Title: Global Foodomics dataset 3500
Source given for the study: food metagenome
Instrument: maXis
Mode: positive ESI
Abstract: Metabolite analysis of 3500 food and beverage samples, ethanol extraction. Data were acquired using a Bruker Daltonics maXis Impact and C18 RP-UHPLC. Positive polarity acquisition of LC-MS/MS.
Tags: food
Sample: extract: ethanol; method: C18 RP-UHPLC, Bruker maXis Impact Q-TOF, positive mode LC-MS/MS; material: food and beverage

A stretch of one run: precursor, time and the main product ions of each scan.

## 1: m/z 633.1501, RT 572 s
mz,intensity
73.0466,3
149.0428,3
167.0527,2
223.0637,7
224.0659,3
225.0523,7
226.0495,3
227.0480,2
281.0502,2
283.0449,3
285.0109,6
286.0146,2
287.0060,8
299.0623,7
300.0591,4
301.0576,9
302.0589,2
343.0135,1
355.0675,7
356.0719,11
357.0689,23
358.0709,7
359.0273,2
359.0746,3
360.0290,2
361.0284,7
362.0325,2
371.1045,3
372.1011,2
373.0981,4
374.1012,2
375.0947,2
411.3482,1
431.0878,4
434.3391,2
633.1516,100

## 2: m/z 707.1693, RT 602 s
mz,intensity
73.0457,2
167.0567,1
223.0643,8
224.0622,3
225.0431,5
225.0595,6
227.0392,1
267.0018,1
281.0527,2
282.0466,2
283.0483,1
285.0090,5
286.0077,3
287.0117,1
299.0630,4
300.0691,5
301.0564,5
343.0198,1
355.0695,11
356.0721,10
357.0674,16
358.0685,3
359.0262,4
360.0208,2
360.9878,2
361.0271,6
362.0223,2
371.1003,3
372.1025,2
373.0979,4
375.0858,1
429.0871,3
430.0848,3
431.0853,4
432.0833,2
707.1694,100

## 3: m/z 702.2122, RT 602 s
mz,intensity
149.0428,8
167.0534,7
223.0624,40
224.0641,11
225.0434,15
239.0942,4
267.0013,7
281.0514,10
285.0085,26
286.0089,9
287.0075,4
297.0807,10
299.0617,49
300.0639,12
301.0559,5
303.0179,4
341.0201,9
355.0699,100
356.0725,34
357.0685,21
358.0712,4
359.0268,34
360.0262,14
361.0299,8
371.1011,26
372.1039,10
373.0825,8
429.0889,26
430.0894,9
431.0894,7
445.1195,10
447.1184,4
601.5200,7
602.5097,5
603.5293,9
604.5366,6

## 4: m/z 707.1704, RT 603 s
mz,intensity
149.0489,3
167.0560,3
203.0547,4
223.0619,8
224.0599,3
225.0500,5
281.0490,2
285.0086,11
286.0105,5
297.0815,3
299.0646,11
300.0629,4
301.0571,6
343.0143,3
355.0720,10
356.0695,15
357.0709,22
358.0663,7
359.0305,6
360.0239,7
361.0262,7
371.1033,2
372.1002,5
374.0984,4
431.0898,5
707.1675,100

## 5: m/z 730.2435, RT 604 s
mz,intensity
184.0730,100
575.5024,6
603.5274,4
727.4743,21
727.9724,22
728.4734,12

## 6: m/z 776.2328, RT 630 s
mz,intensity
73.0452,3
149.0436,9
167.0550,5
184.0721,24
223.0618,29
224.0642,9
225.0412,11
267.0002,4
281.0526,13
285.0095,21
286.0086,8
287.0065,4
297.0809,10
299.0616,58
300.0644,12
301.0607,9
341.0214,8
355.0702,100
356.0700,30
357.0685,22
358.0691,6
359.0289,38
360.0294,12
361.0238,6
371.1011,39
372.0996,11
373.0927,8
415.0375,7
429.0903,26
430.0928,8
431.0878,6
445.1197,10
446.1175,5
447.1148,5
503.1056,5
504.0989,4

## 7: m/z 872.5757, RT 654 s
mz,intensity
190.9024,4
533.3300,4
703.5884,5
765.4953,4
808.5906,4
869.7343,4
872.5747,100

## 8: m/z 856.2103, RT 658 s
mz,intensity
167.0554,5
190.9025,6
223.0638,6
225.0413,9
225.0629,9
283.0179,34
299.0630,14
300.0609,5
301.0648,11
343.0119,6
355.0706,23
356.0722,21
357.0631,19
358.0648,8
359.0284,16
359.0668,6
360.0310,8
361.0197,10
362.0237,5
372.1044,13
373.0969,10
374.0968,5
429.0883,7
430.0968,7
431.0863,6
433.0871,5
447.1207,5
575.5082,13
576.5100,7
577.5137,5
619.5328,5
856.2106,100

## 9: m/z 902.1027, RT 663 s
mz,intensity
99.0850,3
475.2924,4
591.3670,3
707.4481,3
902.0967,100

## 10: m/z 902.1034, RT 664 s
mz,intensity
203.1358,3
533.3306,3
765.5240,4
902.1010,100

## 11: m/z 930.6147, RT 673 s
mz,intensity
87.0436,4
229.1413,3
533.3274,5
591.3708,4
649.4129,3
930.6199,100

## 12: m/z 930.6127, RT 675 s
mz,intensity
417.2438,3
649.4102,5
707.4536,3
928.1375,3
930.6186,100

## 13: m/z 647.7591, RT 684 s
mz,intensity
481.3014,6
632.4186,13
645.5449,6
647.7595,100

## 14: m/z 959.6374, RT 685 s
mz,intensity
157.1223,4
649.4236,3
707.4536,3
959.6382,100

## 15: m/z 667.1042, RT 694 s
mz,intensity
481.3040,5
651.4318,10
667.1034,100

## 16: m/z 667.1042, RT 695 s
mz,intensity
417.2422,5
651.4302,4
651.7343,3
651.7665,5
652.1047,4
667.1051,100

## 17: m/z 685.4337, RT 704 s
mz,intensity
671.4484,3
685.4379,100

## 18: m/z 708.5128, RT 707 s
mz,intensity
439.2004,10
440.2047,3
495.2683,69
496.2702,24
497.2717,4
551.3306,94
552.3273,31
553.3331,4
607.3920,100
608.3964,45
609.3983,6
663.4522,91
664.4568,38
665.4580,10
686.1154,8
686.4529,4
686.7919,4
705.4720,8
705.8005,5
706.1533,4
708.5030,3

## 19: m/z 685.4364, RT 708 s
mz,intensity
670.7889,1
685.4368,100

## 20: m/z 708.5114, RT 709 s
mz,intensity
439.2031,11
495.2650,49
496.2706,21
497.2674,5
551.3287,76
552.3327,36
553.3448,5
607.3928,100
608.3958,32
609.4153,5
663.4539,78
664.4633,24
665.4648,8
686.1157,6
686.4495,5
686.7874,5
687.1190,5
705.4667,11
705.8016,11
706.1310,5
706.4765,5

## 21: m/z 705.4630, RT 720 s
mz,intensity
495.2752,9
690.1142,6
690.4558,8
690.8059,7
691.1312,8
703.5380,6
705.4650,100

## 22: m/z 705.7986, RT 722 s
mz,intensity
365.2234,3
417.2458,5
423.2635,7
452.2819,5
481.8128,3
533.3240,5
551.3274,4
607.3912,3
690.1201,5
690.4547,7
703.5295,3
705.7997,100

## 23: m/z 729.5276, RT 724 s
mz,intensity
439.3781,16
440.3843,4
461.3131,4
461.3602,8
462.3640,5
661.5385,100
662.5421,40
663.5500,7
685.4335,50
686.4373,35
687.4458,11
705.4725,6
705.7966,8
706.1315,5
727.4634,6
727.9615,5

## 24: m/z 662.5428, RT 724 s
mz,intensity
155.1429,8
183.1781,16
439.3768,73
440.3829,18
461.3633,49
462.3622,19
495.2673,10
662.5405,100

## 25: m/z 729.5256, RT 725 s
mz,intensity
90.9784,4
183.1734,6
439.3792,20
440.3790,5
461.3585,18
462.3633,4
661.5380,100
662.5432,46
663.5482,7
685.4387,33
686.4415,20
687.4528,4
705.4716,3
705.7959,5
727.4615,5
727.9698,5

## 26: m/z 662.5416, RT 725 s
mz,intensity
109.1005,8
183.1727,26
184.1773,8
411.3418,8
439.3779,98
440.3818,23
461.3586,46
462.3604,9
551.3416,7
662.5442,100

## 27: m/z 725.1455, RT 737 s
mz,intensity
452.7859,5
475.2928,4
603.5447,4
625.5224,4
661.5399,8
685.4341,44
686.4379,20
687.4485,4
709.4836,5
709.8180,7
710.4755,5
725.1473,100

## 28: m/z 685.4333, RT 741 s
mz,intensity
683.4396,5
685.4381,100

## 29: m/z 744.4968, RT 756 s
mz,intensity
475.2880,6
728.8201,8
729.1491,7
741.4703,5
744.4964,100
